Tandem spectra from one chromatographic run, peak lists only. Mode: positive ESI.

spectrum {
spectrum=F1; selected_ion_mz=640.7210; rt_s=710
 Product m/z     Relative
=========================
      69.072           86
     267.164           83
     392.233           95
     415.266          112
     554.390          112
     569.508           95
     581.701           86
     599.000          100
     614.391           98
     640.726          999
}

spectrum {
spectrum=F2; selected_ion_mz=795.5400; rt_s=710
 Product m/z     Relative
=========================
     260.113          999
     285.121          555
     395.208          555
     447.518          666
     452.197          710
     639.360          954
     641.419          799
     665.362          577
     706.851          666
     767.508          555
}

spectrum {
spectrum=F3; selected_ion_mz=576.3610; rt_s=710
 Product m/z     Relative
=========================
      86.911          777
     174.158          458
     237.160          555
     273.180          680
     336.176          430
     396.108          555
     459.791          680
     494.435          999
     504.206          555
     554.970          680
}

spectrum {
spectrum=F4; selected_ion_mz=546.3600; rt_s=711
 Product m/z     Relative
=========================
     209.992          897
     216.929          999
     219.099          538
     367.195          794
     391.239          845
     465.161          589
     479.325          871
     483.956          564
     518.848          999
     524.321          922
}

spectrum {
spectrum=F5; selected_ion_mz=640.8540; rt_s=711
 Product m/z     Relative
=========================
     133.093          367
     259.173          465
     283.273          324
     293.210          616
     442.300          281
     483.217          475
     493.744          421
     525.346          454
     618.000          335
     640.854          999
}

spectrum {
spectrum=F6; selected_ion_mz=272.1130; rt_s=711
 Product m/z     Relative
=========================
      79.048          182
     131.073          229
     148.097          202
     230.143          627
     240.106          290
     243.116          182
     255.212          222
     256.104          162
     257.116          999
     257.124          265
}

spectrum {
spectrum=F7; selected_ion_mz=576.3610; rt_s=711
 Product m/z     Relative
=========================
     135.117          568
     142.948          886
     175.139          522
     260.752          568
     371.241          931
     401.231          500
     496.792          568
     496.820          636
     554.418          568
     558.339          999
}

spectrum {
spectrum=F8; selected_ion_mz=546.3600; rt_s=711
 Product m/z     Relative
=========================
     241.081          463
     257.066          124
     285.108          199
     368.179          161
     369.189          247
     424.959          124
     479.314          312
     499.072          215
     505.290          161
     546.358          999
}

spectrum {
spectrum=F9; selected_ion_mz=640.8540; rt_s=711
 Product m/z     Relative
=========================
     153.133          750
     178.057          833
     297.279          694
     371.254          999
     389.948          916
     391.217          694
     436.497          694
     471.232          694
     471.365          694
     617.976          694
}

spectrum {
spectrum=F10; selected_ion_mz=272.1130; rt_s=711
 Product m/z     Relative
=========================
     100.081          263
     108.065          263
     154.040          263
     209.104          362
     230.142          418
     230.153          351
     232.165          472
     257.112          999
     257.127          648
     258.137          736
}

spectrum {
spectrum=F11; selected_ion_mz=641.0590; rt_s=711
 Product m/z     Relative
=========================
     277.232           60
     297.685           75
     311.300           62
     367.184           50
     378.254           54
     394.177           51
     402.274           72
     499.212           48
     582.979           63
     641.068          999
}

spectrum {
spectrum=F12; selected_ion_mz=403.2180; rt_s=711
 Product m/z     Relative
=========================
     157.016           94
     207.107           55
     222.093           45
     239.087          746
     239.098          419
     248.180           53
     287.143           42
     321.171          999
     322.161           65
     363.251          109
}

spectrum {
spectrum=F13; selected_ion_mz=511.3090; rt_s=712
 Product m/z     Relative
=========================
     101.058          999
     133.093          926
     177.116          609
     240.236          731
     255.240          633
     267.111          609
     385.157          536
     385.199          585
     453.271          828
     493.880          585
}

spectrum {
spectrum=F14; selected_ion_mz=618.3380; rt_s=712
 Product m/z     Relative
=========================
     133.101          500
     259.170          538
     306.978          557
     370.294          807
     392.173          557
     392.348          481
     408.414          634
     424.511          999
     496.300          634
     607.971          596
}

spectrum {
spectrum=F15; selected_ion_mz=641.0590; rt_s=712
 Product m/z     Relative
=========================
     103.071          232
     131.073          301
     133.088          319
     179.079          344
     253.954          232
     302.073          215
     308.288          999
     400.988          353
     453.313          344
     495.241          327
}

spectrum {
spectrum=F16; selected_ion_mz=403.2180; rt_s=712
 Product m/z     Relative
=========================
     119.090          105
     175.056           57
     239.093          999
     279.817           81
     321.168          738
     322.177          151
     323.287           85
     357.161           74
     362.302           96
     363.270           83
}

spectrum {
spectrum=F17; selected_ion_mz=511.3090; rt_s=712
 Product m/z     Relative
=========================
      59.050          586
     122.075          333
     217.078          559
     256.271          999
     306.767          320
     355.133          333
     369.137          413
     395.235          493
     426.186          546
     471.312          413
}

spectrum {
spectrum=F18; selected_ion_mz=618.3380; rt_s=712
 Product m/z     Relative
=========================
     118.976          673
     206.168          611
     559.127          795
     560.128          673
     561.355          550
     596.396          632
     599.422          571
     600.507          550
     602.283          999
     611.351          734
}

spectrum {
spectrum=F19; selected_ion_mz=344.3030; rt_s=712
 Product m/z     Relative
=========================
     141.064          571
     161.141          489
     204.141          489
     208.172          428
     215.112          448
     263.160          489
     300.126          489
     300.266          428
     326.286          999
     337.823          448
}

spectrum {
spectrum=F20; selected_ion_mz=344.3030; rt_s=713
 Product m/z     Relative
=========================
      71.086          723
     116.052          930
     117.070          758
     119.087          965
     147.029          999
     191.101          793
     218.110          758
     235.127          758
     316.078          827
     327.176          758
}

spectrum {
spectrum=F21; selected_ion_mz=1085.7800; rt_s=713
 Product m/z     Relative
=========================
     462.425          362
     545.289          603
     673.373          345
     731.744          327
     814.331          448
     833.537          431
     841.742          569
    1013.257          379
    1017.805          999
    1024.018          327
}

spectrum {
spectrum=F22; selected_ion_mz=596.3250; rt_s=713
 Product m/z     Relative
=========================
     149.135          389
     158.971          597
     170.159          441
     319.317          493
     444.279          441
     512.326          467
     538.310          999
     545.313          506
     568.314          493
     575.690          350
}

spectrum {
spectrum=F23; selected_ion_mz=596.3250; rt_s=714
 Product m/z     Relative
=========================
     244.995          431
     301.076          400
     326.234          415
     389.213          784
     443.314          446
     502.395          431
     514.983          492
     568.331          415
     573.773          999
     577.360          461
}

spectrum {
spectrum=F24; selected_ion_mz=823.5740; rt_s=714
 Product m/z     Relative
=========================
     301.080           49
     302.820           29
     446.271           37
     656.083           25
     701.042           25
     739.429           30
     766.149           39
     781.889           27
     788.562           47
     823.577          999
}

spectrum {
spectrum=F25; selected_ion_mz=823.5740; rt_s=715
 Product m/z     Relative
=========================
     182.125          132
     355.781           41
     457.167           41
     627.729           58
     657.142           46
     670.727           59
     783.301           41
     789.535           41
     793.545           43
     823.575          999
}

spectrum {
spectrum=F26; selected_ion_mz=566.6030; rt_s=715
 Product m/z     Relative
=========================
     109.103          854
     211.134          509
     305.118          599
     306.678          618
     391.348          527
     509.423          545
     524.338          509
     525.376          999
     526.351          581
     527.381          854
}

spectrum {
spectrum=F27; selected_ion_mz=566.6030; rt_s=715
 Product m/z     Relative
=========================
     111.120          815
     127.112          605
     146.042          631
     269.868          710
     279.121          578
     298.295          762
     347.247          578
     367.188          973
     455.121          999
     530.438          578
}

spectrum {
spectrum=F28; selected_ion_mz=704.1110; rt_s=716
 Product m/z     Relative
=========================
     206.138          127
     546.959          131
     563.500          185
     563.527          320
     583.156          279
     663.246          181
     671.440          160
     686.548          181
     691.494          135
     704.103          999
}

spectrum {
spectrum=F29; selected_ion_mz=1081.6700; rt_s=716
 Product m/z     Relative
=========================
     521.593          675
     574.971          540
     575.388          756
     577.034          567
     635.768          999
     688.617          540
     905.156          594
     920.107          648
     970.815          567
    1067.556          675
}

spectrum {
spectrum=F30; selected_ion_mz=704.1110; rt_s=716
 Product m/z     Relative
=========================
     181.952           50
     286.882           32
     464.168           42
     477.246          148
     547.303           38
     563.495           57
     564.506           46
     664.417           45
     696.040          128
     704.115          999
}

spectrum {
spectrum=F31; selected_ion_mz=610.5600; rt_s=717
 Product m/z     Relative
=========================
     241.136          124
     255.229          182
     283.259          999
     283.272          481
     283.335          164
     311.295          164
     409.327          146
     442.243          129
     513.247          178
     571.336          160
}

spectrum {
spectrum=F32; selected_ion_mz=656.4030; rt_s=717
 Product m/z     Relative
=========================
      71.091          749
     234.897          832
     271.271          971
     301.275          749
     313.158          887
     410.330          943
     603.136          832
     615.422          887
     619.917          860
     639.380          999
}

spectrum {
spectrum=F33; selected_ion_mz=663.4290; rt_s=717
 Product m/z     Relative
=========================
     173.127           77
     327.185           47
     341.410           56
     423.257           52
     426.926           62
     435.195           67
     460.198           45
     587.222           45
     595.403           67
     663.421          999
}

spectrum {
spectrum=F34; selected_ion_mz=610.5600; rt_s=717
 Product m/z     Relative
=========================
     140.072          121
     283.257          404
     283.268          999
     284.265          182
     310.109          114
     416.436           91
     458.304          131
     552.329          141
     569.303          104
     584.015           97
}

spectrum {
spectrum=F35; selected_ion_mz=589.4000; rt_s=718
 Product m/z     Relative
=========================
     115.078          301
     121.110          465
     209.125          301
     253.198          397
     261.144          315
     334.105          999
     346.291          411
     374.344          342
     463.120          342
     548.284          575
}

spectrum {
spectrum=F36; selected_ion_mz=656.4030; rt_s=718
 Product m/z     Relative
=========================
     286.304          825
     367.192          571
     368.202          666
     375.413          476
     441.410          492
     443.294          555
     482.385          571
     493.073          999
     556.309          492
     622.193          571
}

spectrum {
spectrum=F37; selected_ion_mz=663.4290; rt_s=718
 Product m/z     Relative
=========================
     141.097           51
     175.138           78
     357.219           91
     420.223           51
     461.303           66
     495.263           91
     534.686           68
     629.939           57
     640.737          141
     663.424          999
}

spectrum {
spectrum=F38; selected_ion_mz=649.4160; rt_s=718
 Product m/z     Relative
=========================
     309.237          477
     334.213          704
     342.093          886
     358.705          545
     494.160          635
     502.483          477
     525.172          681
     558.435          500
     609.217          999
     639.929          477
}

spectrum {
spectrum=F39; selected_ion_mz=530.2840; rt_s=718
 Product m/z     Relative
=========================
     137.134          418
     222.141          708
     237.102          472
     330.225          636
     373.226          509
     387.757          563
     388.323          509
     440.272          454
     448.235          999
     484.302          454
}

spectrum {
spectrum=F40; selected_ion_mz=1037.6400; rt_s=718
 Product m/z     Relative
=========================
     407.022           11
     751.498            8
     824.298            7
     837.638            8
     837.673            7
     876.961            9
     897.667           13
     991.164            8
     993.860           13
    1037.626          999
}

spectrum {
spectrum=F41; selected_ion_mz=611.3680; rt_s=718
 Product m/z     Relative
=========================
     117.095          233
     255.243          151
     256.234          290
     267.159          164
     283.259          240
     367.189          587
     397.220          158
     572.842          183
     576.573          164
     611.370          999
}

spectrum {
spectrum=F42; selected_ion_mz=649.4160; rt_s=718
 Product m/z     Relative
=========================
     330.098          384
     348.774          423
     422.008          653
     431.104          512
     556.282          487
     577.328          487
     626.047          358
     626.416          999
     626.724          346
     637.094          423
}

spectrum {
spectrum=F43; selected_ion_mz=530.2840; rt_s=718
 Product m/z     Relative
=========================
     221.059          794
     222.147          715
     283.273          932
     304.928          655
     320.341          655
     357.220          655
     362.146          973
     370.998          794
     448.206          999
     448.233          886
}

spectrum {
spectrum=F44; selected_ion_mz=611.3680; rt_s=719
 Product m/z     Relative
=========================
     151.155          319
     173.064          584
     257.251          518
     284.272          401
     284.279          999
     367.185          628
     443.778          540
     491.237          319
     522.248          374
     529.998          341
}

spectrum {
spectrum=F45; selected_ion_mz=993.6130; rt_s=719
 Product m/z     Relative
=========================
     590.910           13
     648.257           13
     662.015           11
     667.980           13
     948.331           16
     993.607          999
}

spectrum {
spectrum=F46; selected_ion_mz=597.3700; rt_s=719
 Product m/z     Relative
=========================
     218.052          617
     268.295          647
     318.134          617
     367.203          911
     379.186          823
     393.119          647
     421.695          617
     426.150          999
     442.137          676
     498.471          765
}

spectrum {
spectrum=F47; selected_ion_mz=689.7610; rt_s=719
 Product m/z     Relative
=========================
     177.080          471
     327.320          660
     407.299          452
     430.268          999
     497.775          565
     514.978          622
     562.670          528
     571.059          547
     571.482          641
     684.737          547
}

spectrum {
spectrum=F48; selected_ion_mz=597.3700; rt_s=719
 Product m/z     Relative
=========================
      57.034          600
      99.083          999
     223.169          899
     271.112          724
     367.194          600
     387.386          824
     395.241          625
     533.465          824
     534.300          824
     556.360          649
}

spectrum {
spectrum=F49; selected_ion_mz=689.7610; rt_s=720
 Product m/z     Relative
=========================
     151.084          606
     188.103          999
     238.085          817
     343.232          636
     432.118          757
     434.325          696
     605.593          999
     626.676          606
     648.313          757
     654.550          606
}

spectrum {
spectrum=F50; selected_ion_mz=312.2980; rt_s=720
 Product m/z     Relative
=========================
      98.992           30
     102.091           81
     116.108           47
     157.065           32
     175.152           38
     228.236          999
     229.246           54
     241.180           35
     271.161           28
     282.220           49
}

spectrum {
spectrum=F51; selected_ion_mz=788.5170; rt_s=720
 Product m/z     Relative
=========================
     115.114          273
     159.142           64
     160.154          118
     173.154          240
     173.169           64
     420.991          108
     446.230          101
     494.173          118
     500.260           61
     788.518          999
}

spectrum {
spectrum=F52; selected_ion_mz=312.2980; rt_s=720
 Product m/z     Relative
=========================
      88.070          145
     127.008          198
     145.003          337
     225.117          140
     228.238          999
     253.103          134
     253.212          209
     267.131          221
     276.175          134
     281.166          163
}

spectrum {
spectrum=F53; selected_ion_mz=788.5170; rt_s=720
 Product m/z     Relative
=========================
     115.108          103
     115.115          110
     173.153          369
     174.159           89
     175.142           70
     232.206           89
     548.723           68
     596.123           84
     743.261          110
     788.518          999
}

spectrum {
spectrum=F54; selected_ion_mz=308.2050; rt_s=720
 Product m/z     Relative
=========================
      93.035          836
      98.987          534
      98.991          802
     184.114          557
     202.160          581
     207.149          999
     222.190          836
     224.146          534
     249.151          836
     291.207          534
}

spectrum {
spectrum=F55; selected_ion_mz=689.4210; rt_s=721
 Product m/z     Relative
=========================
     133.089          764
     137.139          646
     316.784          548
     338.251          490
     407.258          627
     448.241          999
     491.328          490
     518.158          490
     650.308          783
     671.970          822
}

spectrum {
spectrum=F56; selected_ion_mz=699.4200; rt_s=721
 Product m/z     Relative
=========================
     367.211           33
     380.248           44
     407.502           82
     492.885          158
     517.846           33
     583.345           35
     583.387           42
     596.720           45
     619.390           70
     699.427          999
}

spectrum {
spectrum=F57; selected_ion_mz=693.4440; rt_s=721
 Product m/z     Relative
=========================
     110.040           44
     143.118           46
     193.172          126
     280.807           77
     281.184           58
     309.289           70
     441.253           72
     653.632           49
     676.395           49
     693.452          999
}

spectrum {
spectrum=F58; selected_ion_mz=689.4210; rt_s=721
 Product m/z     Relative
=========================
     155.111           69
     251.176           67
     343.018           64
     412.325           60
     608.020          133
     637.435           67
     662.399          115
     664.281           71
     672.418          163
     689.429          999
}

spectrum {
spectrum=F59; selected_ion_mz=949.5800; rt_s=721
 Product m/z     Relative
=========================
     229.207            8
     367.198            8
     462.363            9
     505.946            9
     648.938           13
     745.071            8
     844.355            9
     857.268           16
     932.566           13
     949.572          999
}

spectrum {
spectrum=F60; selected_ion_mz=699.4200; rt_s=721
 Product m/z     Relative
=========================
     101.060          546
     166.132          999
     237.156          581
     367.191          465
     478.130          639
     545.084          407
     574.818          407
     615.425          476
     657.535          488
     672.378          383
}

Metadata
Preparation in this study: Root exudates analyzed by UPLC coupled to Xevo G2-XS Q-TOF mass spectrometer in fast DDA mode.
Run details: run type: pooled QC
Title: CoverCrop RootExudates LCMS/MS DDA
